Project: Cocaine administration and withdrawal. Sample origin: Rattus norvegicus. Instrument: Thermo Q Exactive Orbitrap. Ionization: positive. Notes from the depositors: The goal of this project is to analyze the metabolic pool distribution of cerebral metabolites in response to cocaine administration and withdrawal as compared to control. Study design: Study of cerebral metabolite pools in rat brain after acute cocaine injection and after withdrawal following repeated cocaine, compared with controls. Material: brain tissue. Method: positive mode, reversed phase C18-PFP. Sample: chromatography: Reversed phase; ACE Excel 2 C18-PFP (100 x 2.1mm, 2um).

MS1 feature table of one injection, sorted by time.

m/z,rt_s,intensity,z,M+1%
955.5,215,3.6e4,-,-
162.0,216,5.5e4,-,-
372.2,216,5.3e4,1,35
805.1,216,3.6e4,-,-
818.5,216,3.3e4,1,57
777.9,216,3.1e4,-,-
343.2,216,8.4e4,-,-
808.0,216,6.7e4,-,-
854.5,216,4.2e4,-,-
786.5,216,4.0e4,-,-
770.3,216,3.8e4,-,-
839.3,216,3.7e4,1,54
496.4,216,3.2e4,-,-
781.2,216,3.1e4,-,-
204.2,217,1.3e5,-,-
306.2,217,1.0e5,1,26
95.6,217,9.4e4,-,-
344.2,217,4.5e4,-,-
740.5,217,7.1e4,1,42
886.7,217,6.1e4,1,42
304.2,217,6.0e4,-,-
895.1,217,5.7e4,-,-
889.2,217,4.8e4,-,-
868.7,217,4.2e4,-,-
934.7,217,4.0e4,-,-
841.3,217,4.0e4,-,-
893.2,217,3.7e4,-,-
831.8,217,9.6e4,1,71
853.5,217,8.0e4,-,-
823.8,217,5.2e4,-,-
854.1,217,4.3e4,-,-
857.2,217,3.6e4,1,82
922.8,217,3.5e4,-,-
903.2,217,3.2e4,-,-
828.4,218,1.1e5,-,-
905.5,218,7.4e4,-,-
921.2,218,6.4e4,-,-
896.6,218,5.6e4,-,-
920.6,218,4.8e4,-,-
834.4,218,4.6e4,-,-
